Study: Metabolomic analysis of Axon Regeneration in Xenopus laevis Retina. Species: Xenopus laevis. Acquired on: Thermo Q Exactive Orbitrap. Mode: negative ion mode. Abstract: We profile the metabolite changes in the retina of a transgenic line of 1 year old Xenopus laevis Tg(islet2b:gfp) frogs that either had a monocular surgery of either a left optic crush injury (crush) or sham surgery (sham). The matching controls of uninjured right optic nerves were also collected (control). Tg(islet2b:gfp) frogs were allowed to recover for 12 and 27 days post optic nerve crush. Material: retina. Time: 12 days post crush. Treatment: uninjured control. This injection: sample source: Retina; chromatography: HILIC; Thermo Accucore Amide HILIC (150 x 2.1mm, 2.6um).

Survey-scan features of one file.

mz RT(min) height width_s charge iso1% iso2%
178.8797 2.52 1.6e4 10 - - -
118.0134 2.52 8.1e3 17 - - -
105.0181 2.54 6.3e3 10 - - -
194.9880 2.58 1.9e4 13 - - -
210.0613 2.61 5.4e4 23 - - -
164.8353 2.61 3.5e4 9 - - -
172.0832 2.61 1.8e4 4 - - -
172.0961 2.61 3.1e3 9 - - -
186.0013 2.63 3.5e4 8 - - -
156.0558 2.63 1.3e4 6 - - -
190.9279 2.65 5.8e4 4 - - -
189.8575 2.65 5.6e4 4 - - -
139.0009 2.65 4.2e4 16 - - -
173.0843 2.65 3.1e4 5 - - -
128.9585 2.65 2.7e4 5 - - -
135.9700 2.65 2.7e4 6 - - -
220.8139 2.65 2.3e4 10 - - -
231.9315 2.65 2.0e4 5 - - -
180.8990 2.65 1.8e4 4 - - -
146.9377 2.65 1.3e4 6 - - -
249.0993 2.65 1.2e4 6 - - -
197.8123 2.65 1.2e4 8 - - -
138.0046 2.65 1.2e4 3 - - -
153.9912 2.65 6.5e3 6 - - -
222.8111 2.65 6.0e3 10 - - -
321.1029 2.65 5.5e3 7 - - -
135.0748 2.65 5.2e3 6 - - -
145.9408 2.65 4.7e3 5 - - -
382.1635 2.65 4.7e3 7 - - -
181.8368 2.65 4.2e3 6 - - -
115.0025 2.65 3.5e3 8 - - -
257.8193 2.66 5.6e4 6 - - -
82.9706 2.66 4.9e4 5 - - -
84.9499 2.66 4.5e4 5 - - -
180.9724 2.66 2.6e4 8 - - -
259.8164 2.66 2.1e4 5 - - -
194.9880 2.66 1.9e4 5 - - -
170.8701 2.66 1.3e4 5 - - -
105.0181 2.66 7.3e3 5 - - -
136.0335 2.66 6.8e3 5 - - -
173.0041 2.66 6.0e3 4 - - -
196.9464 2.66 5.6e3 9 - - -
288.0880 2.66 5.4e3 5 - - -
225.8969 2.66 5.3e3 8 - - -
136.9088 2.66 5.0e3 6 - - -
209.0038 2.66 4.8e3 45 - - -
157.8622 2.66 4.5e3 5 - - -
332.1231 2.66 4.3e3 6 - - -
219.8550 2.66 4.0e3 6 - - -
789.4352 2.66 3.9e3 6 - - -
232.9296 2.66 3.8e3 25 - - -
188.8607 2.66 3.8e3 6 - - -
172.1475 2.66 3.7e3 9 - - -
221.8521 2.66 3.5e3 12 - - -
301.1000 2.66 3.5e3 10 - - -
289.0680 2.66 3.3e3 19 - - -
107.9926 2.72 5.8e4 4 - - -
144.9908 2.72 2.8e4 13 - - -
339.2000 2.72 3.9e3 30 - - -
194.9880 2.73 2.1e4 4 - - -
178.9766 2.73 1.9e4 17 - - -
187.8603 2.79 4.9e4 4 - - -
139.0009 2.79 3.4e4 5 - - -
172.0832 2.79 2.7e4 4 - - -
137.0080 2.79 1.6e4 3 - - -
197.8022 2.79 1.3e4 9 - - -
195.8056 2.79 9.1e3 7 - - -
258.8189 2.79 4.6e3 6 - - -
149.0098 2.79 3.3e3 9 - - -
138.0045 2.80 9.0e3 8 - - -
194.9880 2.82 2.2e4 5 - - -
124.9539 2.84 4.1e3 20 - - -
130.9914 2.84 4.0e3 32 - - -
91.0107 2.84 3.8e3 8 - - -
90.9789 2.84 3.7e3 13 - - -
189.8574 2.85 4.9e4 3 - - -
68.9944 2.85 4.4e4 28 - - -
139.0009 2.85 3.6e4 4 - - -
144.9908 2.85 3.3e4 16 - - -
300.0968 2.85 2.3e4 7 1 16 -
344.9791 2.85 2.1e4 52 1 11 -
137.0080 2.85 1.8e4 5 - - -
156.0558 2.85 1.4e4 8 - - -
146.9650 2.85 1.2e4 8 - - -
214.8795 2.85 1.1e4 5 - - -
125.8991 2.85 1.1e4 12 - - -
179.9021 2.85 8.8e3 17 - - -
182.8960 2.85 8.1e3 5 - - -
119.9459 2.85 6.5e3 9 - - -
206.7889 2.85 6.2e3 8 - - -
311.1688 2.85 5.4e3 27 - - -
164.8991 2.85 4.7e3 14 - - -
203.0182 2.85 4.4e3 19 - - -
261.8131 2.85 3.8e3 17 - - -
159.8779 2.85 3.3e3 15 - - -
107.9926 2.87 5.3e4 12 - - -
190.9279 2.87 4.6e4 5 - - -
186.0013 2.87 4.2e4 5 - - -
386.0748 2.87 3.9e4 19 1 17 -
181.0360 2.87 3.6e4 14 - - -
328.1280 2.87 3.5e4 20 1 14 -
135.9700 2.87 2.7e4 13 - - -
128.9585 2.87 2.7e4 4 - - -
178.8148 2.87 2.5e4 19 - - -
220.8139 2.87 2.5e4 18 - - -
164.0040 2.87 2.4e4 9 - - -
178.9766 2.87 2.4e4 10 - - -
259.8163 2.87 2.2e4 15 - - -
168.9886 2.87 2.2e4 41 - - -
224.8266 2.87 2.1e4 8 - - -
172.0832 2.87 2.0e4 10 - - -
105.0181 2.87 1.9e4 10 - - -
209.8333 2.87 1.8e4 16 - - -
171.0072 2.87 1.8e4 9 - - -
206.0124 2.87 1.8e4 19 - - -
129.9747 2.87 1.7e4 5 - - -
197.8025 2.87 1.7e4 17 - - -
118.0134 2.87 1.7e4 5 - - -
157.8702 2.87 1.6e4 13 - - -
277.1307 2.87 1.5e4 16 - - -
259.0011 2.87 1.5e4 36 - - -
298.0965 2.87 1.4e4 16 - - -
105.9592 2.87 1.2e4 19 - - -
170.8701 2.87 1.2e4 12 - - -
352.0729 2.87 1.2e4 15 1 16 -
263.1152 2.87 1.2e4 5 - - -
102.9556 2.87 1.2e4 4 - - -
146.9377 2.87 1.2e4 5 - - -
138.0046 2.87 1.2e4 14 - - -
118.0035 2.87 1.2e4 20 - - -
222.0800 2.87 1.1e4 16 - - -
236.0957 2.87 9.3e3 20 - - -
312.9730 2.87 8.6e3 42 - - -
368.0841 2.87 8.6e3 13 - - -
321.1028 2.87 8.5e3 20 - - -
89.0231 2.87 8.1e3 5 - - -
236.0806 2.87 7.4e3 15 - - -
124.9232 2.87 7.1e3 4 - - -
192.9283 2.87 6.8e3 4 - - -
173.0041 2.87 6.7e3 14 - - -
159.8685 2.87 6.5e3 5 - - -
436.0717 2.87 6.3e3 5 - - -
432.0966 2.87 6.2e3 8 - - -
288.0880 2.87 6.1e3 9 - - -
265.1481 2.87 5.8e3 27 - - -
177.8440 2.87 5.2e3 19 - - -
88.0027 2.87 5.2e3 12 - - -
188.8969 2.87 5.1e3 7 - - -
78.9176 2.87 5.0e3 15 - - -
220.0999 2.87 4.6e3 17 - - -
215.8681 2.87 4.2e3 17 - - -
337.0814 2.87 4.1e3 21 - - -
198.0263 2.87 3.9e3 6 - - -
265.8510 2.87 3.7e3 17 - - -
161.8490 2.87 3.6e3 23 - - -
245.7926 2.87 3.5e3 19 - - -
297.8693 2.87 3.4e3 16 - - -
155.9696 2.89 1.6e4 16 - - -
294.9823 2.89 1.6e4 48 - - -
195.8151 2.89 1.4e4 14 - - -
153.9912 2.89 1.1e4 20 - - -
258.9847 2.89 1.0e4 35 - - -
199.8094 2.89 7.3e3 12 - - -
219.8550 2.89 5.8e3 15 - - -
253.8269 2.89 5.0e3 16 - - -
518.0745 2.89 4.8e3 12 - - -
172.1473 2.89 4.8e3 4 - - -
209.0612 2.89 4.8e3 17 - - -
226.9782 2.89 4.4e3 22 - - -
484.2642 2.89 3.8e3 9 - - -
230.9860 2.89 3.8e3 8 - - -
197.7805 2.89 3.4e3 4 - - -
498.2799 2.89 3.2e3 13 - - -
595.3257 2.89 3.2e3 13 - - -
468.0777 2.89 3.1e3 17 - - -
187.8600 2.91 1.0e4 7 - - -
159.9935 2.92 5.9e3 22 - - -
196.8108 2.94 4.7e4 13 - - -
200.8049 2.94 3.1e4 22 - - -
180.9724 2.94 3.0e4 6 - - -
128.9585 2.94 2.8e4 3 - - -
194.9881 2.94 2.8e4 20 - - -
203.7986 2.94 2.6e4 19 - - -
248.9605 2.94 2.0e4 9 - - -
137.0082 2.94 1.7e4 4 - - -
164.0039 2.94 1.7e4 4 - - -
157.8717 2.94 1.6e4 9 - - -
418.0811 2.94 1.6e4 19 1 14 -
298.9431 2.94 1.5e4 31 - - -
262.9761 2.94 1.2e4 45 - - -
231.0708 2.94 1.2e4 21 - - -
172.8671 2.94 1.1e4 19 - - -
594.3223 2.94 1.0e4 18 - - -
325.1844 2.94 8.4e3 29 - - -
284.0809 2.94 8.2e3 19 - - -
110.9988 2.94 8.2e3 29 - - -
167.9310 2.94 7.1e3 19 - - -
221.8521 2.94 6.5e3 16 - - -
220.0973 2.94 4.4e3 20 - - -
438.2433 2.94 4.3e3 14 - - -
387.0263 2.94 4.3e3 19 - - -
203.8439 2.94 4.3e3 18 - - -
257.0467 2.94 4.1e3 9 - - -
486.0685 2.94 4.1e3 12 - - -
423.2073 2.94 4.0e3 19 - - -
172.0632 2.94 4.0e3 16 - - -
300.0313 2.94 3.6e3 22 - - -
308.9981 2.94 3.5e3 26 - - -
190.8940 2.94 3.4e3 8 - - -
197.8119 2.96 1.6e4 16 - - -
202.8020 2.96 8.0e3 25 - - -
208.9874 2.96 6.3e3 40 - - -
172.0270 2.96 5.5e3 12 - - -
789.4405 2.96 3.6e3 9 - - -
172.0835 2.99 2.9e4 10 - - -
218.8168 2.99 2.8e4 19 - - -
178.9766 2.99 2.3e4 21 - - -
172.0922 2.99 1.8e4 16 - - -
250.1116 2.99 1.4e4 19 - - -
222.8111 2.99 1.1e4 19 - - -
166.8324 2.99 8.3e3 19 - - -
408.1792 2.99 7.0e3 23 - - -
286.0894 2.99 6.9e3 12 - - -
195.8164 2.99 6.1e3 15 - - -
90.9794 2.99 4.9e3 13 - - -
131.0352 2.99 4.8e3 28 - - -
126.9038 2.99 4.7e3 9 - - -
87.7151 2.99 4.6e3 4 - - -
224.0771 2.99 4.5e3 15 - - -
187.0047 2.99 4.1e3 12 - - -
307.9608 2.99 3.9e3 14 - - -
126.8799 2.99 3.4e3 19 - - -
204.9436 2.99 3.2e3 16 - - -
87.7191 2.99 3.1e3 18 - - -
144.9908 3.03 3.9e4 9 - - -
362.9698 3.03 6.5e3 34 - - -
252.1087 3.03 4.0e3 13 - - -
136.8609 3.05 4.7e4 9 - - -
381.1603 3.05 4.5e4 16 1 20 31
123.9010 3.05 3.7e4 9 - - -
107.9926 3.05 3.7e4 8 - - -
345.1835 3.05 3.6e4 10 1 19 -
336.0780 3.05 3.4e4 20 - - -
157.8716 3.05 3.3e4 6 - - -
260.1406 3.05 3.2e4 10 - - -
156.0558 3.05 3.1e4 7 - - -
135.9699 3.05 3.0e4 4 - - -
231.9314 3.05 2.9e4 6 - - -
246.1247 3.05 2.9e4 10 1 17 -
189.9309 3.05 2.9e4 10 - - -
300.0969 3.05 2.8e4 12 - - -
232.1089 3.05 2.6e4 19 1 17 -
180.8989 3.05 2.6e4 10 - - -
314.1124 3.05 2.2e4 19 - - -
138.8591 3.05 2.1e4 7 - - -
228.9938 3.05 1.8e4 10 - - -
158.8458 3.05 1.8e4 4 - - -
211.0647 3.05 1.6e4 20 - - -
125.8991 3.05 1.5e4 4 - - -
159.8686 3.05 1.4e4 9 - - -
318.0872 3.05 1.2e4 14 - - -
114.0163 3.05 1.2e4 16 - - -
191.8545 3.05 1.1e4 10 - - -
223.7981 3.05 1.0e4 6 - - -
270.0652 3.05 1.0e4 17 - - -
219.0904 3.05 1.0e4 19 - - -
245.9472 3.05 9.9e3 5 - - -
264.1355 3.05 9.0e3 17 - - -
182.9879 3.05 9.0e3 16 - - -
185.0215 3.05 8.7e3 4 - - -
121.0032 3.05 8.2e3 19 - - -
433.2359 3.05 7.7e3 13 - - -
130.9556 3.05 7.2e3 6 - - -
180.9886 3.05 7.0e3 25 - - -
225.7955 3.05 6.9e3 8 - - -
115.0025 3.05 6.4e3 4 - - -
179.8412 3.05 5.3e3 10 - - -
305.9632 3.05 4.8e3 4 - - -
224.8031 3.05 4.8e3 7 - - -
237.0880 3.05 4.4e3 17 - - -
131.9892 3.05 4.4e3 17 - - -
419.2205 3.05 4.3e3 14 - - -
144.0557 3.05 3.3e3 16 - - -
181.8992 3.05 3.2e3 20 - - -
789.4546 3.06 3.4e3 25 - - -
87.7174 3.06 3.2e3 38 - - -
151.0252 3.13 2.3e4 8 - - -
139.0009 3.13 1.9e4 4 - - -
180.9724 3.15 4.1e4 4 - - -
107.9926 3.15 3.0e4 9 - - -
248.9605 3.15 2.4e4 4 - - -
156.0558 3.15 2.3e4 4 - - -
232.1089 3.15 2.1e4 4 - - -
178.8148 3.15 2.1e4 4 - - -
345.1835 3.15 1.7e4 4 - - -
138.8591 3.15 1.7e4 3 - - -
189.9309 3.15 1.7e4 4 - - -
300.0969 3.15 1.7e4 4 - - -
180.8989 3.15 1.5e4 4 - - -
316.9480 3.15 1.4e4 4 - - -
146.9377 3.15 1.4e4 4 - - -
164.0039 3.15 1.4e4 7 - - -
170.8701 3.15 1.0e4 4 - - -
173.0936 3.15 9.0e3 13 - - -
245.9472 3.15 8.9e3 4 - - -
219.0904 3.15 8.6e3 4 - - -
298.0965 3.15 8.1e3 4 - - -
287.0780 3.15 7.6e3 4 - - -
171.0071 3.15 7.3e3 4 - - -
392.1926 3.15 7.2e3 4 - - -
155.9696 3.15 7.2e3 4 - - -
119.9459 3.15 7.0e3 4 - - -
384.9355 3.15 5.9e3 4 - - -
117.0195 3.15 4.5e3 4 - - -
170.9434 3.15 4.3e3 5 - - -
293.1760 3.15 4.1e3 18 - - -
135.9698 3.20 8.8e3 6 - - -
160.8414 3.22 3.7e4 4 - - -
180.9723 3.24 5.9e4 5 - - -
135.0302 3.24 5.7e4 5 - - -
137.0081 3.24 5.3e4 5 - - -
136.8609 3.24 5.3e4 5 - - -
193.8150 3.24 4.1e4 4 - - -
186.0013 3.24 3.9e4 3 - - -
128.9585 3.24 3.7e4 5 - - -
248.9604 3.24 3.7e4 5 - - -
421.2268 3.24 3.7e4 5 1 24 -
189.9309 3.24 3.6e4 3 - - -
231.9314 3.24 3.6e4 5 - - -
123.9010 3.24 3.4e4 5 - - -
235.9259 3.24 3.1e4 5 - - -
205.8392 3.24 2.9e4 5 - - -
207.8363 3.24 2.7e4 5 - - -
180.8989 3.24 2.7e4 5 - - -
138.8591 3.24 2.6e4 4 - - -
68.9944 3.24 2.6e4 8 - - -
172.0910 3.24 2.6e4 13 - - -
157.8716 3.24 2.4e4 5 - - -
221.8002 3.24 2.2e4 5 - - -
316.9479 3.24 2.0e4 5 - - -
260.1405 3.24 2.0e4 6 1 20 -
139.0009 3.24 1.9e4 7 - - -
246.1247 3.24 1.9e4 10 - - -
223.7984 3.24 1.6e4 6 - - -
146.9376 3.24 1.6e4 5 - - -
176.8166 3.24 1.6e4 5 - - -
249.9419 3.24 1.4e4 4 - - -
170.8701 3.24 1.4e4 5 - - -
214.0214 3.24 1.3e4 5 - - -
126.9348 3.24 1.3e4 13 - - -
125.8991 3.24 1.3e4 6 - - -
146.9650 3.24 1.2e4 8 - - -
196.8108 3.24 1.2e4 7 - - -
300.0968 3.24 1.2e4 4 - - -
189.8574 3.24 1.1e4 6 - - -
228.9938 3.24 1.1e4 7 - - -
245.9472 3.24 1.1e4 5 - - -
209.8333 3.24 1.1e4 5 - - -
225.7954 3.24 1.1e4 6 - - -
192.9283 3.24 1.1e4 4 - - -
384.9355 3.24 1.0e4 5 - - -
314.1124 3.24 1.0e4 5 - - -
157.8702 3.24 1.0e4 6 - - -
172.8671 3.24 9.4e3 6 - - -
225.8970 3.24 9.3e3 4 - - -
117.0182 3.24 9.0e3 5 - - -
197.0311 3.24 9.0e3 7 - - -
142.8956 3.24 8.8e3 5 - - -
182.8960 3.24 8.6e3 5 - - -
234.9874 3.24 8.5e3 5 - - -
264.9345 3.24 8.5e3 7 - - -
325.1845 3.24 8.4e3 5 - - -
102.9556 3.24 8.3e3 6 - - -
128.9319 3.24 8.1e3 16 - - -
158.9777 3.24 7.7e3 7 - - -
215.8681 3.24 7.7e3 7 - - -
89.0231 3.24 7.6e3 5 - - -
267.9530 3.24 7.5e3 8 - - -
850.5615 3.24 7.2e3 5 1 44 -
88.0027 3.24 7.1e3 5 - - -
204.9435 3.24 7.0e3 9 - - -
188.9325 3.24 6.4e3 4 - - -
305.9632 3.24 5.8e3 8 - - -
127.8962 3.24 5.8e3 5 - - -
259.8162 3.24 5.7e3 6 - - -
179.9021 3.24 5.6e3 5 - - -
115.0025 3.24 5.5e3 5 - - -
332.9222 3.24 5.3e3 12 - - -
195.0504 3.24 5.1e3 6 - - -
452.9231 3.24 4.9e3 9 - - -
167.9311 3.24 4.7e3 9 - - -
265.0192 3.24 4.6e3 5 - - -
922.5613 3.24 4.6e3 10 - - -
145.9407 3.24 4.1e3 8 - - -
232.9316 3.24 3.8e3 5 - - -
293.0893 3.24 3.7e3 5 - - -
228.0511 3.24 3.5e3 5 - - -
258.9159 3.24 3.5e3 10 - - -
131.0339 3.24 3.5e3 12 - - -
166.8324 3.24 3.1e3 6 - - -
